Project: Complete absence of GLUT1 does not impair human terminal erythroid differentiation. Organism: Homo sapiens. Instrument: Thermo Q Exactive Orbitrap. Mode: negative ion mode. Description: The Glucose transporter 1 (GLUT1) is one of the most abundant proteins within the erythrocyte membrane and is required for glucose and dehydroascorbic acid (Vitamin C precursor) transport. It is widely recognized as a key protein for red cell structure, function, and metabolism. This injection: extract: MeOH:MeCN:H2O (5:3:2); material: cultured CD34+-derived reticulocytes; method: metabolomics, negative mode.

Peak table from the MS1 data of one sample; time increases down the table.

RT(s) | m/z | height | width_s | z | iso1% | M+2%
136 | 157.049 | 7.0e3 | 3 | - | - | -
136 | 327.254 | 7.0e3 | 3 | - | - | -
136 | 462.117 | 5.8e3 | 3 | - | - | -
136 | 687.411 | 3.3e4 | 2 | - | - | -
136 | 671.416 | 2.8e4 | 3 | 1 | 48 | -
136 | 239.077 | 2.5e4 | 17 | - | - | -
136 | 723.388 | 1.9e4 | 2 | - | - | -
136 | 555.332 | 1.4e4 | 4 | - | - | -
136 | 167.019 | 9.9e3 | 2 | - | - | -
137 | 298.046 | 2.7e4 | 4 | - | - | -
137 | 773.484 | 2.4e4 | 2 | - | - | -
137 | 241.038 | 1.8e4 | 2 | - | - | -
137 | 353.208 | 1.6e4 | 12 | - | - | -
137 | 591.390 | 1.2e4 | 4 | - | - | -
137 | 909.550 | 9.2e3 | 3 | - | - | -
137 | 241.063 | 9.2e3 | 2 | - | - | -
137 | 531.247 | 7.4e3 | 3 | - | - | -
137 | 548.238 | 6.3e3 | 3 | - | - | -
137 | 199.133 | 5.1e3 | 3 | - | - | -
137 | 295.227 | 2.8e4 | 5 | 1 | 25 | -
137 | 285.083 | 7.5e3 | 12 | - | - | -
137 | 770.570 | 5.3e3 | 2 | - | - | -
138 | 211.169 | 1.2e4 | 5 | - | - | -
138 | 315.254 | 1.1e4 | 3 | - | - | -
138 | 227.056 | 1.0e4 | 2 | - | - | -
138 | 149.993 | 5.3e3 | 4 | - | - | -
138 | 193.086 | 5.0e3 | 6 | - | - | -
138 | 823.548 | 4.5e4 | 4 | - | - | -
139 | 734.412 | 6.1e4 | 2 | 1 | 52 | -
139 | 755.437 | 2.5e4 | 2 | - | - | -
139 | 874.568 | 1.6e4 | 7 | - | - | -
139 | 587.359 | 1.4e4 | 2 | - | - | -
139 | 455.247 | 8.9e3 | 2 | - | - | -
139 | 785.506 | 5.5e3 | 2 | - | - | -
139 | 602.333 | 3.8e4 | 2 | 1 | 38 | -
139 | 575.314 | 3.3e4 | 2 | - | - | -
139 | 639.262 | 8.2e3 | 2 | - | - | -
139 | 877.508 | 6.8e3 | 4 | - | - | -
139 | 820.599 | 6.2e3 | 4 | - | - | -
139 | 377.273 | 3.6e4 | 33 | - | - | -
